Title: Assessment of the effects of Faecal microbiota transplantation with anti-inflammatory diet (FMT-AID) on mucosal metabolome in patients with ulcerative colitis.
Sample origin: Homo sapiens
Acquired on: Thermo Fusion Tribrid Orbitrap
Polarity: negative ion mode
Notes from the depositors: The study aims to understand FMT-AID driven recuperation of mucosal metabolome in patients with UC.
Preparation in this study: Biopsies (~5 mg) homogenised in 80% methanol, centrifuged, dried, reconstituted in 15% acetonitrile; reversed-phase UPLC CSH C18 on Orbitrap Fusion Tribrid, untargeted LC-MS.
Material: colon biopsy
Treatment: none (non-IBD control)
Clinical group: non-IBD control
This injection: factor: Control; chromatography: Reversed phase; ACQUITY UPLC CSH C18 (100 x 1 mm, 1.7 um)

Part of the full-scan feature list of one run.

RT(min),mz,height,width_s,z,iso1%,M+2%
5.20,214.049,6.9e4,148,-,-,-
5.20,197.808,6.7e4,7,-,-,-
5.20,195.811,4.5e4,12,-,-,-
5.20,432.211,4.2e4,16,-,-,-
5.20,257.820,3.6e4,43,-,-,-
5.20,318.168,2.2e4,14,-,-,-
5.20,421.174,2.1e4,9,-,-,-
5.20,205.840,1.8e4,45,-,-,-
5.20,267.849,1.8e4,47,-,-,-
5.23,344.041,3.0e5,54,1,10,-
5.23,288.157,1.2e5,14,1,13,-
5.23,225.898,1.1e5,178,-,-,-
5.23,251.104,9.6e4,12,-,-,-
5.23,314.137,8.1e4,7,-,-,-
5.23,233.931,5.2e4,174,-,-,-
5.23,498.270,4.5e4,9,-,-,-
5.23,779.361,3.4e4,7,-,-,-
5.23,219.846,3.0e4,49,-,-,-
5.23,451.209,3.0e4,7,-,-,-
5.23,221.843,2.2e4,45,-,-,-
5.23,597.339,2.1e4,7,-,-,-
5.23,366.023,1.8e4,54,-,-,-
5.25,332.126,1.6e5,9,1,18,-
5.25,352.105,1.5e5,21,1,17,-
5.25,258.916,1.3e5,165,-,-,-
5.25,164.957,8.6e4,179,-,-,-
5.25,483.220,4.5e4,9,-,-,-
5.25,325.863,2.8e4,23,-,-,-
5.25,206.973,2.4e4,179,-,-,-
5.25,573.266,2.3e4,12,-,-,-
5.25,486.233,2.3e4,9,-,-,-
5.25,289.886,1.8e4,42,-,-,-
5.25,191.929,1.8e4,77,-,-,-
5.28,449.590,6.7e4,23,-,-,-
5.28,335.892,5.4e4,50,-,-,-
5.28,261.852,3.0e4,155,-,-,-
5.28,335.137,3.0e4,24,-,-,-
5.28,101.941,3.0e4,138,-,-,-
5.28,385.210,2.7e4,19,-,-,-
5.28,179.936,2.2e4,145,-,-,-
